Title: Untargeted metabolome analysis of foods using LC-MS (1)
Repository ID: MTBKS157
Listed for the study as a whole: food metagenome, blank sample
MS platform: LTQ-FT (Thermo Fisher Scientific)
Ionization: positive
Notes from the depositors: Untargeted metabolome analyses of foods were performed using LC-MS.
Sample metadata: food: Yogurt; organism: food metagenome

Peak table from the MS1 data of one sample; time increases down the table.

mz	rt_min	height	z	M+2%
1146.796	44.97	1.4e5	-	-
1064.427	44.97	1.4e5	-	-
1063.425	44.97	1.1e5	-	-
819.570	44.97	8.8e4	-	-
1174.597	45.00	3.1e5	1	-
1241.162	45.00	2.8e5	-	-
1063.568	45.00	2.7e5	1	-
1146.595	45.00	2.1e5	-	-
1146.195	45.00	1.9e5	1	-
1240.662	45.00	1.6e5	3	-
1241.497	45.00	1.4e5	-	-
818.853	45.00	1.3e5	-	-
1145.994	45.00	1.2e5	1	-
932.550	45.00	1.0e5	1	-
1467.499	45.00	9.1e4	2	-
1173.997	45.00	8.9e4	-	-
1107.608	45.00	7.6e4	-	-
1240.496	45.00	7.2e4	-	-
978.663	45.00	6.6e4	3	-
1174.797	45.04	2.5e5	-	-
1174.396	45.04	2.4e5	1	-
1174.998	45.04	2.1e5	-	-
610.331	45.04	2.0e5	2	-
919.234	45.04	1.6e5	1	-
1032.697	45.04	1.4e5	-	-
1174.197	45.04	1.3e5	1	-
1023.916	45.04	1.2e5	-	-
910.983	45.04	1.1e5	-	-
978.829	45.04	9.6e4	-	-
839.285	45.04	9.4e4	-	-
839.571	45.04	7.4e4	-	-
910.482	45.07	2.2e5	1	-
1032.839	45.07	2.0e5	-	-
1204.642	45.07	1.5e5	3	-
1467.748	45.07	1.4e5	2	-
1033.411	45.07	1.3e5	-	-
1106.940	45.07	1.3e5	3	-
819.425	45.07	1.3e5	-	-
884.691	45.07	1.0e5	-	-
918.480	45.07	8.9e4	-	-
979.165	45.07	7.3e4	-	-
1106.773	45.07	7.1e4	3	-
982.794	45.07	6.8e4	-	-
903.856	45.07	6.0e4	-	-
1032.982	45.10	2.4e5	-	-
1217.291	45.10	1.6e5	3	-
910.732	45.10	1.6e5	-	-
760.626	45.10	1.5e5	-	-
910.260	45.10	1.2e5	-	-
1024.042	45.10	1.2e5	-	-
1033.107	45.10	1.1e5	-	-
1460.954	45.10	9.5e4	-	-
1122.441	45.10	8.9e4	-	-
1461.154	45.10	8.6e4	-	-
1005.522	45.10	7.3e4	-	-
1032.676	45.10	6.9e4	-	-
1241.831	45.10	6.9e4	-	-
910.231	45.10	6.9e4	1	-
1155.168	45.10	6.6e4	-	-
982.223	45.10	6.5e4	-	-
1120.864	45.14	2.9e5	2	-
1121.615	45.14	2.2e5	-	-
1123.029	45.14	2.0e5	-	-
1204.811	45.14	1.8e5	3	-
1033.268	45.14	1.8e5	-	-
890.974	45.14	1.6e5	2	-
891.225	45.14	1.6e5	-	-
1137.603	45.14	1.2e5	-	-
760.426	45.14	1.1e5	-	-
1123.314	45.14	9.5e4	-	-
982.365	45.14	9.1e4	-	-
1169.906	45.14	9.0e4	-	-
1136.887	45.14	8.9e4	-	-
1145.926	45.14	8.6e4	-	-
890.724	45.14	8.2e4	-	-
1155.462	45.14	8.0e4	-	-
891.726	45.14	7.9e4	-	-
1217.124	45.14	7.8e4	3	-
1155.318	45.14	7.8e4	-	-
910.371	45.14	7.4e4	-	-
1309.369	45.14	7.3e4	3	-
903.986	45.14	6.6e4	-	-
859.818	45.14	6.1e4	-	-
1121.114	45.17	3.2e5	1	-
1122.741	45.17	2.6e5	-	-
1033.125	45.17	2.5e5	-	-
1122.885	45.17	2.5e5	-	-
1122.600	45.17	1.5e5	-	-
1170.047	45.17	1.5e5	-	-
1123.172	45.17	1.4e5	-	-
858.068	45.17	1.2e5	-	-
1122.458	45.17	1.1e5	1	-
760.826	45.17	1.1e5	-	-
1023.668	45.17	1.0e5	-	-
1170.333	45.17	1.0e5	-	-
690.525	45.17	9.8e4	-	-
841.564	45.17	9.4e4	-	-
613.803	45.17	9.3e4	-	-
732.393	45.17	8.2e4	-	-
1137.459	45.17	7.6e4	-	-
789.168	45.17	6.9e4	-	-
552.424	45.17	6.5e4	-	-
459.742	45.17	6.4e4	-	-
1155.746	45.17	6.3e4	-	-
1050.680	45.17	6.0e4	-	-
1170.190	45.20	1.2e5	-	-
1169.761	45.20	1.1e5	-	-
1023.791	45.20	1.1e5	-	-
990.371	45.20	8.6e4	-	-
995.152	45.20	8.1e4	-	-
961.933	45.20	7.5e4	-	-
1032.552	45.20	7.2e4	-	-
1137.318	45.20	6.8e4	-	-
1145.761	45.20	6.7e4	-	-
1309.197	45.20	6.5e4	3	-
819.332	45.20	6.3e4	-	-
910.593	45.20	6.3e4	-	-
1025.573	45.23	3.1e5	1	17
980.652	45.23	2.8e5	-	-
857.695	45.23	2.2e5	-	-
1108.159	45.23	1.2e5	-	-
1137.173	45.23	9.2e4	-	-
857.445	45.23	8.9e4	-	-
1137.033	45.23	8.5e4	-	-
858.196	45.23	7.8e4	-	-
1155.605	45.23	7.6e4	-	-
1371.711	45.23	7.0e4	-	-
732.143	45.23	6.5e4	-	-
732.395	45.23	6.1e4	-	-
979.794	45.26	1.8e5	1	-
961.360	45.26	1.7e5	-	-
961.504	45.26	1.6e5	-	-
1142.926	45.26	1.6e5	3	-
857.820	45.26	1.6e5	-	-
1121.419	45.26	1.5e5	-	-
858.070	45.26	1.4e5	-	-
1108.015	45.26	1.4e5	-	-
982.651	45.26	1.4e5	-	-
961.217	45.26	1.4e5	-	-
982.508	45.26	1.3e5	-	-
1121.253	45.26	1.1e5	2	-
1024.167	45.26	1.0e5	-	-
961.789	45.26	9.9e4	-	-
1121.585	45.26	8.8e4	2	-
961.071	45.26	7.3e4	-	-
995.028	45.26	7.1e4	-	-
841.314	45.26	6.7e4	-	-
1292.014	45.26	6.7e4	3	-
979.651	45.26	6.4e4	-	-
762.505	45.26	6.4e4	-	-
1107.870	45.29	1.8e5	-	-
857.945	45.29	1.7e5	-	-
1108.302	45.29	1.3e5	-	-
1176.769	45.29	6.1e4	-	-
1107.726	45.32	1.0e5	-	-
1292.518	45.32	8.8e4	-	-
1008.519	45.32	8.8e4	-	-
1008.663	45.32	8.4e4	-	-
1008.804	45.32	8.4e4	-	-
980.940	45.32	7.6e4	-	-
930.872	45.32	7.6e4	-	-
841.189	45.32	6.1e4	2	-
1121.920	45.35	1.1e5	-	-
1107.585	45.35	8.4e4	-	-
921.475	45.35	7.0e4	-	-
1216.500	45.35	6.4e4	-	-
961.646	45.38	1.8e5	-	-
1159.363	45.38	8.3e4	-	-
858.320	45.38	8.1e4	-	-
1008.949	45.38	7.5e4	-	-
857.569	45.40	1.4e5	-	-
910.149	45.40	1.3e5	-	-
1075.055	45.40	1.2e5	-	-
1000.115	45.40	7.2e4	-	-
752.440	45.43	1.6e5	2	-
690.523	45.43	1.6e5	-	-
613.801	45.43	1.5e5	-	-
874.834	45.43	1.2e5	-	-
921.332	45.43	1.2e5	-	-
552.423	45.43	1.0e5	-	-
424.943	45.43	9.3e4	-	-
1166.794	45.43	8.4e4	-	-
994.902	45.43	8.3e4	-	-
1371.910	45.43	8.2e4	-	-
1216.781	45.43	7.3e4	-	-
521.257	45.43	6.9e4	-	-
760.654	45.46	2.8e5	-	-
1061.368	45.46	1.9e5	-	-
1061.510	45.46	1.9e5	-	-
1061.797	45.46	1.8e5	-	-
826.110	45.46	1.6e5	-	-
760.903	45.46	1.6e5	-	-
1064.430	45.46	1.5e5	-	-
928.497	45.46	1.3e5	-	-
1061.941	45.46	1.3e5	3	-
1226.095	45.46	1.2e5	-	-
1238.418	45.46	1.2e5	-	-
874.165	45.46	1.1e5	3	-
552.406	45.46	1.1e5	-	-
1226.383	45.46	8.9e4	-	-
